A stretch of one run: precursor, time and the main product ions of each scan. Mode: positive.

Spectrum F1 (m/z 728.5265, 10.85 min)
95.081;13
189.112;9
190.045;9
227.200;9
231.197;10
237.171;9
239.093;13
251.088;9
254.273;11
276.844;9
278.105;9
279.085;42
280.091;24
281.070;11
287.118;9
297.096;45
335.144;10
353.159;100
354.161;21
355.179;15
356.126;10
370.226;12
397.187;11
409.223;40
427.227;15
451.231;16
465.289;20
466.286;21
539.351;10
540.361;22
591.547;9
596.409;13
666.480;27
667.497;16
725.558;35
726.556;24

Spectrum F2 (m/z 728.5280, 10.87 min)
91.050;5
118.083;7
118.114;5
125.131;4
136.014;4
141.091;5
161.096;5
207.097;8
217.082;6
234.088;4
235.096;24
238.081;4
239.085;7
251.092;5
255.086;6
277.103;5
279.085;100
280.088;7
297.096;25
336.146;4
345.249;4
353.160;41
354.165;7
381.229;8
409.223;19
410.229;5
481.346;6
539.345;8
542.485;6
543.498;5
605.543;7
666.479;6
667.489;5
673.471;8
725.553;10
726.555;6

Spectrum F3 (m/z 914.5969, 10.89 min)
115.087;9
124.086;9
200.157;11
200.951;12
204.160;9
226.951;24
267.999;9
305.996;12
317.153;9
339.295;10
358.167;10
360.181;16
369.120;9
377.180;9
378.186;12
405.663;10
417.337;11
418.183;11
419.196;9
420.199;15
425.178;17
437.203;9
447.126;9
474.232;9
482.254;10
487.234;9
493.291;10
562.852;9
604.371;16
780.552;8
809.591;9
854.572;11
901.808;9
910.705;9
911.718;15
914.597;100

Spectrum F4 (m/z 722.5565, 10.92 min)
86.096;11
98.983;10
137.111;12
151.150;11
169.050;14
184.075;21
200.119;12
208.070;11
226.166;12
228.088;13
243.071;11
244.135;14
246.152;13
251.121;11
261.171;11
265.274;11
290.139;16
292.158;18
300.124;11
309.173;12
316.180;11
318.137;19
336.143;32
340.218;14
359.222;10
390.190;20
392.209;20
442.274;19
521.405;16
542.492;11
605.556;10
606.546;13
666.489;28
666.539;17
719.484;12
722.555;100

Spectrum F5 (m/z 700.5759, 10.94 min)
100.946;6
104.104;6
106.964;6
109.100;6
135.119;7
140.076;6
173.933;7
178.137;7
184.073;100
185.079;6
217.192;6
223.103;6
233.079;6
251.093;10
259.183;7
264.270;62
265.273;27
266.073;6
266.273;6
279.087;6
282.285;10
282.308;5
293.170;5
295.151;6
339.296;11
371.243;6
373.275;6
444.335;10
490.504;8
495.326;8
502.497;11
520.511;27
521.517;7
634.918;6
641.515;10
682.556;8

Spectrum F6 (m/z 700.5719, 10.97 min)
89.058;5
121.103;6
123.005;5
124.995;9
125.129;5
127.138;5
131.064;5
155.010;5
175.093;5
184.072;100
185.074;7
186.071;5
263.301;5
264.268;15
265.274;13
269.106;6
281.271;5
282.278;14
291.209;5
309.322;5
340.314;5
341.305;5
351.960;6
429.086;5
502.494;5
512.504;5
520.501;12
538.278;5
590.387;10
605.547;11
613.560;6
631.508;5
683.567;7
697.652;5
698.488;5
698.596;6

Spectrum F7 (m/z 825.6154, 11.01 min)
101.068;17
115.087;10
184.075;9
213.132;10
226.951;10
231.101;10
267.123;9
295.117;32
328.160;11
332.151;27
334.164;100
335.166;23
346.166;14
351.164;11
352.178;25
353.176;13
356.148;15
374.159;50
375.174;12
392.170;30
394.181;11
430.225;9
446.306;10
448.234;26
449.236;26
464.306;26
477.317;15
504.298;17
644.270;11
716.420;14
768.539;18
769.540;20
821.534;26
822.542;16
823.535;12
823.579;14

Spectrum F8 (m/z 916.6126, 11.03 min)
101.104;9
131.029;12
170.076;7
175.137;11
252.896;8
286.119;7
321.136;15
323.114;12
351.107;21
358.174;9
369.209;7
378.203;7
379.189;9
381.148;15
382.157;10
383.172;12
384.170;9
389.154;8
399.186;8
417.235;7
426.175;8
464.230;7
565.501;11
724.483;7
730.988;9
758.556;7
759.498;8
782.575;11
783.444;9
855.611;9
856.635;8
912.639;15
912.702;12
913.768;11
914.604;49
916.612;100

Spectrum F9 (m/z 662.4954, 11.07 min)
95.052;5
105.043;4
177.082;4
181.104;4
193.083;5
205.953;4
225.107;4
252.277;6
263.239;6
264.267;7
273.188;4
282.298;4
289.165;4
294.245;5
295.191;4
301.184;4
336.175;7
337.157;12
338.167;5
364.359;6
420.315;9
421.299;5
461.194;4
466.307;5
477.320;5
484.434;4
488.375;4
516.398;4
547.308;4
550.374;22
551.373;6
600.482;5
612.564;5
659.440;4
660.649;9
662.494;100

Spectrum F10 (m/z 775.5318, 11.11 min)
87.079;21
105.849;20
131.034;21
134.101;24
144.103;26
150.099;20
152.098;18
152.125;19
184.072;100
208.884;37
226.021;25
226.954;18
235.088;21
236.104;22
257.146;20
264.091;24
325.089;52
326.097;22
338.138;21
366.129;20
386.187;19
395.188;18
433.001;20
463.322;19
477.341;24
647.447;24
647.492;19
649.449;26
659.587;29
663.402;28
663.519;18
712.519;18
732.503;19
772.594;25
773.502;21
775.528;92

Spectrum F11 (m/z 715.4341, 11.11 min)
117.087;10
166.117;12
209.079;9
218.952;11
224.109;11
225.071;9
241.096;10
250.172;10
253.068;14
255.161;10
261.124;10
280.121;12
287.235;11
326.988;12
411.391;12
423.351;11
505.398;10
519.488;10
535.328;11
536.321;9
537.352;9
576.521;11
578.555;11
588.532;10
589.479;13
589.534;14
647.448;100
647.531;10
648.456;44
649.459;26
657.429;10
657.493;9
657.524;11
698.597;10
711.591;10
713.563;9

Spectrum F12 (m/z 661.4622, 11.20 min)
95.087;13
106.025;15
117.087;11
124.085;11
129.086;12
165.163;10
172.989;10
175.035;10
179.070;12
190.122;12
192.134;15
208.904;10
225.113;11
231.085;15
233.084;11
263.146;10
264.269;14
302.009;11
310.210;11
322.996;11
334.239;12
337.178;10
377.223;13
393.326;13
478.308;12
489.314;18
549.337;46
556.559;10
559.456;13
578.637;15
601.449;19
603.652;10
656.686;12
658.499;15
659.504;20
661.462;100

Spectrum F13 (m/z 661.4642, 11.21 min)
109.102;20
179.074;11
197.087;17
205.197;12
207.067;15
209.157;12
226.081;15
249.958;12
251.198;13
262.144;12
268.093;17
283.264;12
289.217;13
291.198;15
295.973;16
296.189;12
319.192;13
320.185;12
329.102;17
377.220;13
391.326;13
431.411;12
477.323;23
478.345;13
479.934;16
489.325;16
507.331;13
549.349;25
557.498;13
591.422;13
592.554;15
596.645;12
658.519;21
658.605;14
659.494;15
661.464;100

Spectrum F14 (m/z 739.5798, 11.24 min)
205.086;7
223.095;6
233.079;12
244.135;6
251.091;60
262.144;6
269.101;100
270.106;12
288.128;7
290.139;6
306.134;9
308.150;51
308.195;5
309.151;11
311.115;5
326.161;7
348.144;5
381.226;10
438.285;5

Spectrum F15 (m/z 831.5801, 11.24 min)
104.105;13
110.072;12
174.859;13
184.070;12
187.108;11
215.108;13
239.099;11
259.094;13
270.147;15
277.103;43
295.119;49
297.127;13
305.098;11
332.146;15
334.169;20
336.992;10
337.129;39
355.070;20
355.137;11
356.065;10
357.068;11
369.121;16
374.149;11
407.245;17
419.076;11
467.269;12
526.494;10
564.947;10
688.633;12
726.871;11
747.492;13
770.550;15
797.522;15
828.560;56
829.561;29
831.579;100

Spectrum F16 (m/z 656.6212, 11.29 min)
132.137;5
151.102;7
152.103;4
164.097;4
179.102;11
181.119;6
190.081;4
197.117;14
207.102;8
208.170;5
225.117;100
226.119;20
243.141;4
264.169;6
387.304;4
424.053;4
434.347;4
546.478;7
588.642;7
656.617;23

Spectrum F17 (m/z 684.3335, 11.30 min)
117.107;14
147.093;28
149.073;12
170.066;16
176.095;13
197.115;12
205.230;12
221.127;45
221.179;16
225.082;31
239.137;22
240.143;20
263.292;14
267.050;19
283.110;13
299.115;27
300.179;12
325.134;21
326.162;15
341.085;32
355.023;12
355.138;67
356.140;25
357.131;15
359.094;100
360.099;20
361.098;16
401.087;12
415.110;12
419.078;20
429.170;60
430.165;29
430.214;15
431.169;23
615.606;33
652.369;14

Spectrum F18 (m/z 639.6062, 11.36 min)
111.140;14
133.111;13
137.085;14
147.080;12
148.063;14
151.101;18
157.179;12
161.086;11
179.102;31
179.124;12
190.093;17
190.172;10
193.084;23
197.118;25
207.107;40
207.138;10
208.103;10
211.098;17
225.119;100
226.120;27
227.120;11
236.171;18
243.136;19
249.237;11
252.313;16
253.113;12
255.214;14
264.316;28
277.089;10
280.328;12
282.331;16
309.380;13
326.031;10
356.273;10
423.425;10
429.414;10

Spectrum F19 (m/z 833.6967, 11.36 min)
95.104;8
101.089;8
110.111;7
147.003;8
153.137;7
184.107;7
202.234;8
209.172;8
221.059;7
271.731;7
277.162;14
278.159;10
288.272;8
295.172;25
300.166;7
300.216;10
302.859;7
310.207;9
318.231;16
320.245;9
328.215;13
346.231;70
347.245;12
352.238;10
353.222;8
355.141;16
364.247;100
406.259;11
415.104;8
476.394;24
695.135;8
775.654;8
829.709;8
830.740;23
831.750;34
833.701;27

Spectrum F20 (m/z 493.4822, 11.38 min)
90.989;10
127.133;9
128.131;6
135.038;7
197.155;7
206.935;8
212.269;8
222.154;8
223.171;7
236.284;8
252.281;7
253.097;8
264.323;7
267.068;7
269.119;7
269.190;47
270.188;18
295.952;7
303.188;6
307.179;8
326.886;10
339.317;9
381.334;100
381.407;9
382.335;25
383.349;10
396.880;6
436.372;7
441.449;7
447.455;10
450.484;7
451.383;7
457.907;11
458.418;7
488.391;9
493.481;96

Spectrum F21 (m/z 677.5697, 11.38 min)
82.958;13
101.085;14
133.111;18
151.102;19
155.132;14
162.079;13
225.121;21
227.166;14
267.175;13
288.904;19
292.348;18
357.976;14
381.203;18
402.220;13
463.292;15
477.316;13
482.474;15
483.485;13
537.638;14
537.689;16
564.490;17
589.710;13
594.615;21
605.583;14
607.610;14
616.594;14
633.625;14
652.682;18
674.598;16
674.652;22
674.736;13
674.787;28
675.612;32
675.642;24
675.788;21
677.568;100

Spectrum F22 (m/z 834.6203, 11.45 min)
81.014;11
101.069;57
124.085;10
146.093;10
168.039;13
176.149;10
177.113;12
184.076;9
201.115;10
203.135;11
214.897;9
240.090;11
295.114;15
295.826;10
300.154;21
300.182;10
316.120;10
328.151;31
346.165;100
347.167;14
355.064;13
364.175;77
365.182;12
375.257;10
406.188;13
407.254;11
425.190;10
458.286;11
476.297;13
476.347;10
477.300;20
512.417;12
761.614;17
830.601;13
831.597;20
832.598;25

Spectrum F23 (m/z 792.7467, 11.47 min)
78.891;11
86.106;8
123.108;10
125.019;8
149.094;8
155.071;9
164.026;8
170.095;7
181.162;8
184.103;100
185.107;19
257.121;8
260.004;9
309.123;8
328.279;10
381.288;8
407.006;8
410.435;8
467.459;8
477.476;8
511.385;8
543.576;9
605.640;13
658.615;16
661.573;11
662.593;8
666.588;10
709.504;12
710.525;10
726.683;13
789.644;10
789.687;14
789.720;19
789.760;14
790.675;12
790.747;9

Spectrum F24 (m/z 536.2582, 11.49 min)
107.101;14
137.132;12
147.036;14
147.089;22
149.066;29
163.123;12
167.084;39
190.092;17
207.148;14
213.180;14
221.124;17
223.099;30
225.083;28
227.080;13
240.133;15
254.320;16
262.301;21
265.309;14
269.286;14
281.097;30
281.334;17
282.325;42
299.114;100
299.354;16
300.116;34
301.126;21
302.108;26
327.019;17
341.076;19
345.032;16
345.231;16
355.123;13
357.126;13
359.091;26
373.157;15
415.112;29

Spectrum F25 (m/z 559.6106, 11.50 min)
104.027;9
152.997;12
163.034;10
166.125;13
175.178;12
176.095;9
185.076;16
199.037;9
206.179;11
213.056;13
216.956;10
223.063;10
305.127;12
319.186;20
322.345;10
323.020;14
337.223;25
338.223;21
351.208;13
356.409;9
357.258;13
445.384;9
445.447;12
449.365;14
469.469;9
470.555;10
471.504;10
498.476;9
515.478;15
516.490;14
523.050;11
539.556;9
549.721;9
557.486;10
557.578;29
559.614;100

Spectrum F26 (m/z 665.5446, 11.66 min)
95.081;7
96.079;7
121.059;15
135.079;7
148.119;6
148.850;8
150.089;9
174.128;11
175.128;7
177.125;10
178.064;6
190.119;8
202.120;20
203.135;8
204.138;77
205.141;13
220.129;8
230.128;7
232.129;7
245.101;6
248.127;10
249.132;7
250.141;17
264.271;14
276.124;100
277.125;33
294.133;27
295.144;7
311.282;6
412.380;7
438.242;6
551.413;6
558.384;6
662.477;12
663.465;9
663.725;6

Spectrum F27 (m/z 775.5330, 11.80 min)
82.942;16
86.089;14
97.104;14
112.081;12
115.083;13
124.090;16
131.031;12
175.074;10
184.071;20
185.077;15
188.113;11
191.085;10
192.087;11
192.131;11
195.000;24
221.074;10
263.091;11
265.072;16
295.146;13
307.081;12
319.110;12
334.173;11
348.288;11
443.249;10
463.232;10
495.199;11
553.482;12
571.429;11
588.452;13
612.244;10
634.588;10
637.461;11
663.420;11
664.375;10
710.727;14
775.532;100

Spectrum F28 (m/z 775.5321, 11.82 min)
123.091;7
124.074;8
137.126;9
158.968;7
171.114;8
185.069;7
187.097;9
224.068;8
226.119;9
233.983;9
246.079;8
263.094;9
265.068;17
265.103;8
280.092;8
308.322;7
322.139;7
327.089;10
333.970;8
337.152;9
341.161;9
348.206;10
348.243;8
424.260;7
429.167;11
477.324;7
512.444;8
586.424;8
595.475;7
614.864;7
635.585;7
659.587;9
663.414;13
715.511;8
720.491;8
775.530;100

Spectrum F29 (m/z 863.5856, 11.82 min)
128.081;8
132.096;10
230.988;9
255.991;8
268.271;8
273.079;9
310.087;8
312.117;17
314.153;10
333.117;9
334.093;9
351.110;16
361.159;8
367.166;12
378.468;8
407.177;11
409.269;8
424.243;8
425.169;8
434.206;9
499.433;11
555.471;8
576.501;9
587.493;8
603.413;10
604.458;8
635.104;9
667.468;9
675.628;9
796.558;9
801.536;8
805.575;10
826.534;8
859.605;11
861.567;69
863.582;100

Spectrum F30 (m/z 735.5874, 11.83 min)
96.086;13
101.066;12
109.098;12
120.959;12
124.090;16
135.099;11
164.014;13
175.145;14
177.111;12
184.072;32
190.018;12
210.266;11
233.125;12
239.245;13
255.091;12
272.193;11
279.138;14
289.186;12
335.261;11
364.275;13
388.178;13
391.259;100
392.259;14
409.273;27
410.275;17
453.355;13
494.447;12
506.539;13
521.392;32
522.399;25
559.522;12
577.455;11
624.419;12
670.489;13
675.473;13
735.592;17

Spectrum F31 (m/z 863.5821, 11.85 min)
129.894;9
137.054;11
164.081;11
223.060;11
237.110;10
247.100;9
249.114;11
265.145;9
291.904;10
305.112;10
311.114;13
312.118;16
322.125;10
329.127;10
338.179;9
343.176;10
350.350;10
351.113;12
362.155;9
367.173;12
391.261;12
477.229;10
479.285;11
490.222;9
642.526;10
666.467;10
735.549;11
741.083;10
746.483;9
792.550;9
819.082;9
827.564;9
859.735;9
860.628;10
861.568;76
863.582;100

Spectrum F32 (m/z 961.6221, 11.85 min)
226.948;12
233.181;13
321.132;16
349.130;15
367.146;10
369.137;12
385.133;9
389.276;10
406.183;8
409.157;8
422.183;9
424.195;8
447.171;10
503.310;8
597.330;11
601.271;8
623.357;8
646.497;9
681.381;12
777.900;10
788.554;11
790.464;9
823.646;8
830.386;10
846.664;7
897.627;10
901.601;9
902.404;9
902.619;7
902.703;10
904.585;14
957.641;11
958.663;62
959.664;35
959.752;12
961.616;100

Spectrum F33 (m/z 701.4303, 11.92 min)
65.079;6
87.036;5
160.131;7
167.144;5
184.071;30
185.066;5
225.060;5
229.086;5
246.154;4
299.152;4
301.191;5
355.073;9
356.066;5
357.080;5
361.235;5
373.104;5
419.296;5
431.089;8
439.483;5
440.204;4
495.241;5
497.281;5
568.324;9
584.380;6
585.452;5
596.315;6
605.547;5
632.502;6
637.477;5
645.368;100
645.487;9
646.373;31
647.372;11
671.002;5
686.377;5
699.537;5

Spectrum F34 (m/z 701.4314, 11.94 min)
110.099;5
184.071;18
184.882;5
207.038;4
222.117;7
225.063;4
228.150;9
252.166;5
264.266;5
267.120;5
281.147;6
287.138;5
307.266;4
313.271;4
333.215;5
355.072;9
372.102;7
381.258;5
403.276;5
420.424;6
439.191;4
454.228;5
475.305;5
548.290;4
568.317;8
591.770;5
624.389;8
625.393;10
631.504;5
645.370;100
646.373;64
647.371;23
648.399;4

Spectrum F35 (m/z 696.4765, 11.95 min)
124.086;12
142.863;11
147.073;14
149.095;14
215.177;13
228.148;16
247.207;13
251.041;14
263.165;18
287.145;17
363.171;12
417.247;11
455.200;21
491.178;13
491.367;11
511.257;35
512.260;26
517.257;11
567.322;40
568.325;41
568.388;11
569.327;12
571.463;11
578.513;11
600.497;11
623.386;100
623.452;14
624.384;47
631.478;12
645.364;45
681.683;14
693.452;13
693.522;29
693.606;11
694.529;32
694.630;33

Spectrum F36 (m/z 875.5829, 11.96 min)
147.006;10
241.192;8
255.006;9
279.240;9
300.170;8
305.143;10
305.967;8
306.096;10
309.185;9
309.940;11
323.112;26
323.287;9
324.119;8
325.130;8
374.204;18
379.168;14
398.200;8
410.940;12
421.201;13
435.234;10
462.221;9
532.333;10
573.484;8
615.490;9
746.455;9
775.285;9
789.597;9
808.566;13
810.594;9
811.608;10
815.561;11
817.590;10
872.617;75
872.822;9
873.622;30
875.584;100

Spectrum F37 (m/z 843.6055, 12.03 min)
123.084;11
174.942;13
208.135;13
217.193;14
236.033;9
269.993;10
280.114;11
283.033;11
305.153;10
335.151;9
343.131;13
347.272;10
370.026;15
380.237;9
382.383;9
399.321;12
436.266;13
472.372;10
477.288;12
494.345;12
507.492;11
541.416;9
548.488;10
565.443;15
671.464;12
721.584;15
725.578;9
761.582;12
762.609;16
766.905;9
775.522;15
777.527;10
783.592;17
784.601;17
809.596;11
843.607;100

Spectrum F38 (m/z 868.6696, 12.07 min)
184.030;10
200.124;11
233.175;9
270.141;10
276.838;9
278.119;9
290.174;9
301.333;9
305.100;13
306.113;11
311.115;12
311.192;10
316.154;14
323.113;100
324.114;21
333.165;11
360.145;12
361.168;12
362.161;43
378.154;12
379.179;23
380.173;22
383.134;11
397.194;27
436.235;19
439.195;14
490.276;9
493.300;13
509.310;13
565.382;9
678.498;14
808.573;10
810.597;14
811.638;11
812.599;10
864.593;10

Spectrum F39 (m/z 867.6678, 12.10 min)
138.057;11
173.071;11
189.014;11
226.093;14
261.108;11
305.100;25
314.144;11
316.148;11
316.158;11
323.114;100
341.124;15
344.159;16
358.065;12
360.140;14
362.090;13
362.161;91
363.164;18
376.178;12
378.153;19
379.174;37
380.170;46
397.188;29
426.281;11
435.226;16
436.238;54
437.245;16
453.249;21
492.296;17
509.307;61
676.352;12
678.492;15
749.506;14
782.573;11
802.484;11
810.573;12
812.718;11

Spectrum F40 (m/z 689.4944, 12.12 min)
101.067;12
102.069;11
151.075;9
206.106;8
210.196;9
223.060;12
225.256;10
242.936;8
252.172;8
254.047;11
283.270;10
304.220;8
326.298;8
327.002;8
327.207;10
352.884;11
353.112;10
381.334;8
403.255;13
413.345;14
430.081;8
465.247;9
466.246;8
479.297;11
533.375;10
544.538;9
574.426;8
577.369;22
578.381;21
586.441;9
686.447;8
686.482;15
686.542;9
687.536;10
687.621;12
689.495;100

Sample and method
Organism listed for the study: Homo sapiens
Mass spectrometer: maXis
Preparation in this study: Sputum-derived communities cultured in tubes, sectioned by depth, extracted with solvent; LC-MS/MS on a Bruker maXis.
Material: sputum culture section
Treatment: tobramycin
Project: 3D WinCF Tubes
